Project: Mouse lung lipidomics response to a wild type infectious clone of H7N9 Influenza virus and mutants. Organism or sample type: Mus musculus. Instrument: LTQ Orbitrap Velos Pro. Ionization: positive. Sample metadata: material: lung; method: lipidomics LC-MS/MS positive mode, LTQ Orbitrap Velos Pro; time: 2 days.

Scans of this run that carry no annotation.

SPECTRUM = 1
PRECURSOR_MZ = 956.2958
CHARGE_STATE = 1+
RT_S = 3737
127.839,"33" | 127.904,"41"
163.062,"50" | 165.909,"34"
175.867,"35" | 216.245,"39"
223.063,"60" | 237.079,"999"
238.080,"370" | 239.076,"505"
240.079,"104" | 278.019,"34"
415.056,"42" | 415.923,"42"
476.110,"47" | 506.390,"34"
700.851,"35" | 942.214,"48"

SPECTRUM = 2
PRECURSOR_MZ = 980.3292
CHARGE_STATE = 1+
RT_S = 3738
237.197,"100" | 281.117,"217"
282.089,"145" | 342.086,"78"
355.055,"52" | 356.177,"84"
371.022,"129" | 398.367,"65"
415.403,"88" | 429.196,"133"
430.180,"255" | 483.529,"52"
503.372,"192" | 545.571,"61"
577.134,"154" | 603.715,"67"
613.624,"69" | 620.661,"55"
636.558,"42" | 718.677,"59"
722.950,"82" | 759.371,"75"
801.572,"176" | 828.574,"101"
830.379,"42" | 835.839,"999"
851.804,"106" | 861.552,"43"
902.557,"50" | 903.731,"168"
904.378,"559" | 918.161,"42"
938.884,"71" | 949.217,"119"
962.963,"152" | 964.070,"55"

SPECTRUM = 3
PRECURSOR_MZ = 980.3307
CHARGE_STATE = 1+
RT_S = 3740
237.080,"271" | 281.150,"63"
295.230,"35" | 403.245,"39"
415.141,"32" | 503.195,"71"
504.012,"72" | 606.645,"39"
607.465,"38" | 755.221,"43"
785.027,"66" | 808.606,"32"
859.023,"36" | 863.313,"34"
874.783,"48" | 903.268,"999"
917.027,"67" | 944.943,"32"
962.491,"98"

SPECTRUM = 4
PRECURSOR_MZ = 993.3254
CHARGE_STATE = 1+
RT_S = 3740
299.271,"106" | 360.213,"50"
364.177,"467" | 390.481,"122"
411.442,"254" | 417.509,"168"
430.325,"142" | 449.297,"395"
467.349,"105" | 528.238,"218"
579.309,"85" | 610.220,"155"
655.710,"172" | 712.314,"132"
786.316,"183" | 797.818,"280"
802.788,"117" | 809.836,"338"
810.973,"373" | 812.021,"179"
813.414,"170" | 839.391,"255"
879.904,"843" | 887.939,"196"
906.077,"266" | 911.896,"136"
917.652,"408" | 934.762,"175"
935.665,"113" | 961.775,"213"
975.897,"999"

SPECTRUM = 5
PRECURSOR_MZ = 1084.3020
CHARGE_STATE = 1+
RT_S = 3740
248.940,"107" | 250.908,"178"
251.959,"139" | 267.032,"395"
268.045,"132" | 281.055,"236"
282.018,"152" | 325.064,"134"
339.082,"121" | 341.022,"409"
342.025,"362" | 355.113,"953"
356.057,"368" | 371.080,"999"
372.109,"450" | 429.116,"383"
430.124,"695" | 445.083,"660"
446.148,"471" | 459.311,"222"
489.043,"125" | 503.197,"91"
504.040,"165" | 519.142,"259"
536.278,"93" | 564.277,"106"
603.676,"368" | 753.969,"108"
788.830,"90" | 800.461,"115"
902.873,"90" | 934.116,"115"
955.801,"90" | 970.032,"108"
1067.137,"593" | 1068.089,"175"

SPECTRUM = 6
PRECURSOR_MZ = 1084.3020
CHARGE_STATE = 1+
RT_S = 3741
250.925,"61" | 266.950,"434"
268.863,"58" | 281.036,"317"
285.051,"88" | 297.172,"70"
324.987,"172" | 326.921,"105"
341.084,"439" | 355.086,"999"
355.914,"91" | 371.122,"910"
415.150,"65" | 415.795,"58"
429.128,"504" | 429.959,"70"
445.109,"832" | 503.125,"74"
505.252,"58" | 519.149,"193"
600.526,"56" | 603.056,"94"
625.029,"60" | 626.787,"70"
725.913,"118" | 752.844,"65"
801.187,"62" | 811.773,"59"
875.243,"111" | 877.068,"63"
982.572,"123" | 991.183,"115"
1023.884,"126" | 1028.031,"66"
1065.951,"318" | 1067.085,"269"

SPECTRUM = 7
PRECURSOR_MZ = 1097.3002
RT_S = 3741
417.289,"93" | 444.296,"135"
448.192,"268" | 467.826,"146"
471.441,"99" | 532.248,"83"
577.020,"91" | 577.772,"213"
633.471,"80" | 653.168,"120"
699.392,"152" | 782.615,"147"
785.253,"195" | 788.050,"107"
790.770,"119" | 810.703,"205"
812.840,"86" | 814.656,"176"
829.387,"87" | 835.764,"999"
841.019,"144" | 883.136,"141"
935.627,"224" | 954.607,"77"
961.535,"93" | 1004.377,"97"
1010.155,"73" | 1020.297,"99"
1036.568,"109" | 1037.717,"151"
1040.210,"146" | 1052.956,"130"
1053.959,"79" | 1079.010,"319"
1079.947,"592" | 1080.727,"133"

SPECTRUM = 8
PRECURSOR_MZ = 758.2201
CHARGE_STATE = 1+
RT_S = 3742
147.066,"62" | 149.045,"673"
167.055,"143" | 184.073,"202"
207.032,"32" | 221.084,"431"
223.064,"35" | 225.043,"322"
239.095,"210" | 281.051,"792"
285.010,"166" | 295.103,"31"
299.062,"999" | 326.966,"72"
341.018,"508" | 344.977,"196"
355.070,"448" | 359.029,"722"
400.985,"43" | 415.037,"540"
429.089,"153" | 475.003,"59"
503.107,"39"

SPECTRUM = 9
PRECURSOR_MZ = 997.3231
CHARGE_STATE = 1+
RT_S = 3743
341.057,"52" | 415.204,"178"
699.317,"58" | 725.265,"73"
808.816,"59" | 809.735,"48"
813.793,"79" | 835.844,"999"
898.063,"69" | 920.310,"78"
935.084,"49" | 937.862,"116"
938.599,"81" | 948.806,"104"
954.564,"31" | 961.983,"43"
978.936,"95" | 979.775,"131"

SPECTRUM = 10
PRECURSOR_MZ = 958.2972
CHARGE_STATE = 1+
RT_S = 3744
237.016,"48" | 239.013,"54"
901.513,"54" | 908.362,"116"
909.243,"999"

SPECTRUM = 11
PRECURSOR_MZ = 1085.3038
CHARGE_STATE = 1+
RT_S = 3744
250.081,"199" | 281.233,"291"
327.076,"317" | 341.004,"278"
347.191,"199" | 355.131,"879"
356.179,"557" | 371.217,"323"
372.178,"314" | 374.151,"197"
429.081,"425" | 430.035,"244"
432.191,"205" | 445.315,"195"
446.172,"465" | 447.213,"181"
460.388,"314" | 461.440,"194"
462.206,"175" | 484.461,"287"
503.202,"256" | 505.155,"266"
520.458,"495" | 605.680,"172"
725.693,"279" | 742.402,"237"
803.176,"199" | 835.983,"250"
854.850,"252" | 1027.180,"250"
1037.326,"171" | 1038.319,"999"
1043.881,"374" | 1052.385,"495"
1068.892,"709" | 1069.901,"218"

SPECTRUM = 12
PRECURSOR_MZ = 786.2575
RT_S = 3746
184.021,"999" | 184.956,"76"
281.085,"47" | 429.058,"99"
503.111,"98" | 577.222,"85"
601.635,"54" | 602.609,"94"
644.675,"105" | 645.729,"91"
667.281,"106" | 725.524,"64"
726.565,"592" | 727.573,"180"
767.748,"59" | 768.893,"105"

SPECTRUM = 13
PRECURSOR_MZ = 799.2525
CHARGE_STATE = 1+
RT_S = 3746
183.987,"999" | 184.893,"48"
658.764,"75" | 659.713,"433"
740.553,"96" | 741.705,"36"
757.602,"46" | 781.680,"189"
782.704,"84"

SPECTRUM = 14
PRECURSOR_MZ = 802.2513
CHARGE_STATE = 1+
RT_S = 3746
183.949,"999" | 184.905,"69"
186.059,"40" | 267.031,"66"
355.032,"291" | 371.070,"345"
414.333,"36" | 428.990,"90"
445.184,"43" | 509.403,"39"
639.843,"43" | 659.615,"56"
660.579,"377" | 661.706,"171"
678.718,"41" | 679.599,"55"
742.683,"44" | 743.629,"36"
758.677,"45" | 759.566,"580"
783.650,"113" | 784.750,"51"

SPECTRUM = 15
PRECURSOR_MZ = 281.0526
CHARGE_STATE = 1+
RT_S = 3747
248.988,"11" | 265.020,"271"
266.999,"82" | 281.052,"999"

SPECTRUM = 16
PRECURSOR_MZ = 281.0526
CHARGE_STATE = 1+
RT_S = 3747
123.051,"97" | 141.142,"43"
149.079,"32" | 155.134,"31"
169.085,"39" | 193.060,"49"
203.070,"49" | 207.147,"124"
211.129,"47" | 217.122,"31"
221.083,"210" | 224.157,"49"
225.154,"51" | 227.231,"34"
235.106,"260" | 239.239,"87"
245.212,"425" | 253.208,"65"
263.152,"999" | 264.228,"83"
265.088,"115" | 267.231,"59"

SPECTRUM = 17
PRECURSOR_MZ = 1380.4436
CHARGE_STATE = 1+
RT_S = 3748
980.061,"999" | 1153.727,"397"
1174.285,"656"

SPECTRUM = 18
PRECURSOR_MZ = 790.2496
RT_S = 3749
184.024,"999" | 185.016,"290"
185.954,"77" | 605.655,"91"
649.636,"38" | 771.713,"163"

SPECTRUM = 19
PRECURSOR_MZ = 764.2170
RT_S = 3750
149.045,"100" | 151.042,"49"
184.073,"999" | 185.077,"138"
221.084,"44" | 223.080,"42"
281.052,"36" | 282.051,"42"
283.049,"104" | 284.050,"56"
285.046,"43" | 299.061,"49"
300.062,"49" | 301.059,"113"
302.060,"51" | 303.057,"59"
343.016,"45" | 344.014,"32"
345.014,"33" | 357.067,"62"
358.069,"42" | 359.064,"62"
361.028,"59" | 362.025,"43"
363.024,"51" | 417.034,"46"
418.035,"53" | 419.032,"69"
420.032,"31" | 432.086,"31"
433.085,"50"

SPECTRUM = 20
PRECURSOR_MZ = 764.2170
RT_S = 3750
184.057,"850" | 185.030,"177"
223.164,"51" | 281.051,"330"
282.064,"361" | 283.024,"886"
284.024,"534" | 285.029,"446"
286.079,"122" | 287.037,"72"
342.096,"49" | 343.007,"180"
343.998,"92" | 345.013,"102"
357.074,"125" | 358.056,"89"
359.123,"110" | 417.138,"47"
418.133,"50" | 419.145,"99"
429.198,"53" | 430.228,"65"
431.114,"316" | 432.129,"269"
433.137,"521" | 434.100,"209"
435.171,"156" | 504.265,"76"
505.159,"278" | 506.155,"461"
507.166,"999" | 508.144,"556"
509.125,"521" | 623.676,"55"
747.222,"102" | 764.228,"367"

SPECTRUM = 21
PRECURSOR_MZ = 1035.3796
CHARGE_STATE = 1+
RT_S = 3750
231.176,"182" | 415.414,"131"
424.416,"296" | 433.240,"482"
441.407,"227" | 443.238,"117"
459.216,"542" | 461.267,"575"
462.234,"293" | 486.230,"143"
537.451,"118" | 586.437,"221"
676.637,"407" | 699.296,"200"
727.082,"461" | 808.789,"382"
810.551,"188" | 814.133,"270"
835.640,"137" | 873.757,"162"
874.992,"123" | 888.797,"189"
915.370,"220" | 921.959,"142"
938.804,"166" | 973.117,"425"
975.365,"224" | 976.975,"124"
977.946,"290" | 979.903,"164"
999.331,"259" | 1004.389,"139"
1009.831,"248" | 1018.252,"999"
1019.061,"503" | 1019.900,"271"

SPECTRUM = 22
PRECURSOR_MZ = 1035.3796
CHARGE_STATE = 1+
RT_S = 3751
279.154,"248" | 329.356,"242"
403.460,"419" | 410.331,"273"
459.278,"846" | 461.435,"999"
485.216,"204" | 579.474,"241"
599.662,"278" | 613.464,"259"
625.648,"358" | 636.469,"199"
648.079,"439" | 715.546,"278"
777.622,"219" | 786.539,"221"
790.656,"229" | 797.971,"190"
809.699,"672" | 838.043,"361"
840.733,"221" | 855.401,"249"
862.837,"284" | 869.971,"348"
893.851,"185" | 905.880,"176"
910.080,"208" | 929.518,"251"
936.291,"249" | 972.658,"252"
974.105,"193" | 975.905,"495"
978.901,"219" | 990.926,"211"
1016.914,"861" | 1017.849,"745"

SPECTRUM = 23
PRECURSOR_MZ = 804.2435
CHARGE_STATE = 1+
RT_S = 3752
183.979,"936" | 185.038,"147"
237.147,"43" | 281.189,"67"
355.104,"131" | 357.189,"78"
371.310,"86" | 372.179,"82"
373.156,"80" | 385.325,"328"
414.386,"39" | 420.294,"999"
421.019,"50" | 442.371,"62"
481.193,"42" | 505.167,"61"
605.566,"87" | 619.639,"178"
621.536,"70" | 641.657,"80"
661.546,"42" | 663.058,"108"
663.742,"223" | 679.735,"74"
680.751,"94" | 681.684,"123"
705.528,"52" | 727.082,"108"
744.584,"241" | 745.570,"342"
755.182,"134" | 760.569,"546"
761.570,"807" | 762.395,"134"
785.616,"135" | 786.732,"230"

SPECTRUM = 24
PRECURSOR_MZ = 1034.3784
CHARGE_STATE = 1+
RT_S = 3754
325.136,"276" | 355.186,"424"
431.366,"434" | 436.314,"620"
474.496,"222" | 478.130,"286"
499.593,"188" | 561.245,"200"
683.452,"390" | 707.447,"210"
711.439,"229" | 753.389,"313"
822.930,"319" | 825.301,"371"
834.319,"257" | 835.877,"220"
836.799,"242" | 837.946,"260"
841.977,"224" | 850.752,"589"
868.795,"190" | 869.708,"204"
872.782,"383" | 885.825,"340"
893.822,"283" | 934.939,"237"
945.625,"276" | 949.541,"213"
973.731,"569" | 974.436,"229"
975.505,"837" | 978.731,"199"
1000.033,"182" | 1015.866,"985"
1016.861,"999" | 1025.275,"372"

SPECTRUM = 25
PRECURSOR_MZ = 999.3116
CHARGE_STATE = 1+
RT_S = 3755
251.076,"291" | 266.957,"196"
281.193,"201" | 340.972,"567"
341.983,"255" | 343.012,"477"
355.050,"545" | 356.107,"762"
357.005,"743" | 371.111,"893"
372.108,"703" | 373.126,"764"
373.883,"258" | 389.097,"289"
429.033,"525" | 430.247,"249"
431.123,"228" | 432.072,"241"
445.048,"366" | 446.217,"999"
447.197,"593" | 448.169,"268"
504.043,"368" | 505.128,"325"
520.172,"364" | 811.855,"250"
815.998,"195" | 835.608,"257"
836.665,"296" | 837.745,"994"
940.953,"194" | 955.813,"216"
964.289,"214" | 965.906,"202"
980.969,"371" | 981.919,"358"

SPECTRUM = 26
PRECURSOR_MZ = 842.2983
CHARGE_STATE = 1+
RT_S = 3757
100.112,"41" | 125.000,"33"
184.073,"999" | 185.077,"132"

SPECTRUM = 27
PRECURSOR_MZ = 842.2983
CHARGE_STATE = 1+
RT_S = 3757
184.001,"999" | 185.070,"171"
621.272,"34" | 630.922,"43"
631.752,"33" | 655.607,"157"
656.580,"659" | 657.628,"679"
658.586,"48" | 659.649,"35"
749.428,"66" | 756.574,"189"
757.581,"90" | 780.961,"30"
781.943,"70" | 782.675,"200"
783.739,"93" | 784.622,"110"
787.400,"49" | 794.618,"34"
813.775,"88" | 823.703,"160"
824.729,"172" | 833.567,"52"

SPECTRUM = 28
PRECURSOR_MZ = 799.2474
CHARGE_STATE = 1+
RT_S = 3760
184.024,"999" | 265.118,"59"
266.329,"31" | 530.816,"36"
571.527,"32" | 615.575,"55"
616.662,"71" | 617.654,"82"
618.816,"88" | 620.123,"50"
657.612,"195" | 658.663,"53"
678.966,"72" | 739.531,"359"
740.629,"44" | 755.524,"63"
756.766,"52" | 780.704,"57"
781.722,"179"

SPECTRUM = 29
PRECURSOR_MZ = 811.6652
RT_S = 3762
184.002,"192" | 627.616,"50"
628.581,"40" | 670.661,"77"
750.799,"92" | 751.637,"999"
752.551,"620" | 793.707,"42"

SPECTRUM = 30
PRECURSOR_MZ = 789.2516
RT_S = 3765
183.999,"999" | 185.013,"130"
770.705,"139" | 771.726,"35"

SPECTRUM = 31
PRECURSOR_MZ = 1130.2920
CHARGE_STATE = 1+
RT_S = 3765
248.942,"80" | 250.969,"155"
265.013,"57" | 266.946,"234"
268.014,"99" | 269.041,"60"
281.029,"394" | 282.011,"118"
284.905,"38" | 325.051,"214"
326.003,"99" | 327.059,"45"
341.002,"539" | 341.970,"276"
342.907,"43" | 355.078,"999"
356.081,"430" | 371.150,"826"
372.090,"413" | 415.130,"60"
416.043,"33" | 429.161,"480"
430.135,"469" | 431.166,"61"
432.241,"41" | 445.107,"816"
446.136,"455" | 490.157,"39"
503.156,"165" | 504.204,"103"
519.143,"114" | 520.149,"129"
810.848,"34" | 1068.202,"36"
1071.310,"37" | 1113.152,"105"

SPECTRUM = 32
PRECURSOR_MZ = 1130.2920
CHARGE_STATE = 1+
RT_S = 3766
249.063,"30" | 250.860,"90"
266.967,"206" | 280.988,"287"
324.885,"120" | 326.985,"57"
340.941,"440" | 355.032,"999"
355.997,"33" | 371.025,"909"
415.035,"41" | 429.024,"494"
429.938,"60" | 445.079,"699"
503.082,"173" | 519.171,"156"
1112.027,"64"

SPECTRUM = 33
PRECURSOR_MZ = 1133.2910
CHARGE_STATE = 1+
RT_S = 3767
250.945,"244" | 252.962,"122"
266.953,"426" | 267.944,"144"
268.989,"109" | 281.059,"373"
283.060,"116" | 324.961,"171"
327.093,"166" | 340.939,"595"
342.049,"318" | 343.011,"410"
355.049,"922" | 356.040,"671"
357.001,"578" | 358.030,"195"
371.057,"999" | 372.156,"584"
373.023,"479" | 374.152,"248"
429.156,"512" | 430.080,"535"
431.111,"345" | 432.196,"205"
445.043,"561" | 446.063,"499"
447.109,"558" | 448.124,"200"
503.072,"131" | 504.181,"192"
505.052,"130" | 519.165,"148"
520.102,"120" | 521.033,"111"
1115.092,"188" | 1115.904,"139"

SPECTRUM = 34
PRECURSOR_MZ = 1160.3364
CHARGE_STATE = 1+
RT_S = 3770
267.049,"66" | 281.032,"141"
282.089,"40" | 341.108,"167"
342.053,"69" | 355.040,"472"
356.100,"217" | 371.146,"60"
429.085,"482" | 430.043,"293"
445.153,"58" | 446.203,"46"
503.154,"130" | 504.113,"147"
519.232,"35" | 578.183,"35"
1096.216,"65" | 1111.367,"248"
1112.345,"999" | 1126.275,"349"

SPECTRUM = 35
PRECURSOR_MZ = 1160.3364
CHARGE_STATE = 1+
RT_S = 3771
267.015,"60" | 281.027,"160"
325.073,"37" | 341.016,"169"
355.041,"551" | 371.076,"61"
429.078,"707" | 445.102,"92"
503.122,"279" | 577.095,"80"
651.237,"54" | 1095.367,"35"
1109.817,"63" | 1111.212,"999"
1125.283,"334"

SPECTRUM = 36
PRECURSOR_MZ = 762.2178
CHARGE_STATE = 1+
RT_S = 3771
184.011,"999" | 184.946,"41"
280.971,"140" | 281.979,"107"
282.988,"197" | 283.932,"51"
284.954,"46" | 343.023,"48"
357.073,"39" | 430.084,"34"
431.081,"110" | 432.083,"45"
433.103,"80" | 504.172,"51"
505.154,"205" | 506.097,"131"
507.098,"220" | 577.620,"35"
663.536,"75" | 744.610,"32"

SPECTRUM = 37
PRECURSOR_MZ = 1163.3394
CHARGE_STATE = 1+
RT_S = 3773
281.068,"56" | 282.048,"32"
283.034,"64" | 295.000,"32"
326.921,"50" | 341.094,"39"
355.111,"250" | 356.107,"115"
357.082,"67" | 358.111,"51"
371.162,"59" | 372.849,"61"
429.203,"185" | 430.172,"152"
431.133,"160" | 432.141,"101"
446.242,"37" | 447.111,"61"
503.049,"68" | 504.105,"120"
505.173,"75" | 506.075,"43"
579.154,"38" | 1098.186,"91"
1112.171,"50" | 1113.147,"125"
1114.223,"999" | 1128.374,"335"

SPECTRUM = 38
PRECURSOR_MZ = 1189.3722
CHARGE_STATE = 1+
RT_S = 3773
250.889,"56" | 267.146,"101"
268.115,"55" | 269.009,"79"
281.069,"181" | 282.052,"118"
282.980,"96" | 325.022,"97"
326.994,"81" | 340.969,"167"
342.020,"59" | 343.002,"104"
355.025,"793" | 356.041,"454"
357.072,"474" | 371.178,"150"
372.169,"63" | 429.065,"999"
430.175,"587" | 431.131,"243"
445.228,"117" | 446.065,"100"
503.164,"381" | 504.091,"169"
505.277,"200" | 518.981,"53"
651.119,"54" | 653.227,"103"
742.239,"56" | 817.529,"64"
1049.739,"61" | 1097.070,"59"
1111.393,"54" | 1112.292,"118"
1113.299,"641" | 1127.309,"342"

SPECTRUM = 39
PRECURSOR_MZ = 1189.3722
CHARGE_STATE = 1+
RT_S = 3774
250.968,"94" | 265.040,"42"
266.991,"133" | 281.103,"261"
282.085,"92" | 295.119,"100"
327.091,"63" | 339.020,"38"
340.987,"437" | 342.043,"177"
355.116,"800" | 356.101,"560"
359.128,"42" | 371.163,"162"
429.087,"999" | 430.155,"558"
445.110,"221" | 446.275,"73"
503.166,"312" | 504.190,"578"
519.247,"122" | 520.140,"51"
578.213,"70" | 651.451,"48"
750.552,"39" | 770.648,"42"
800.494,"57" | 830.415,"38"
873.968,"72" | 904.182,"44"
1095.974,"115" | 1110.706,"91"
1112.334,"391" | 1126.420,"455"
1154.442,"77" | 1171.182,"76"

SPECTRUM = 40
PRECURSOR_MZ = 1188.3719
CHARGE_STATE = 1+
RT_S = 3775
266.978,"153" | 281.039,"274"
324.991,"96" | 341.004,"321"
355.054,"919" | 369.162,"87"
371.096,"158" | 415.063,"40"
429.062,"999" | 429.836,"44"
445.198,"83" | 503.138,"497"
519.162,"90" | 577.161,"114"
651.175,"37" | 1095.128,"42"
1111.276,"441" | 1125.389,"255"
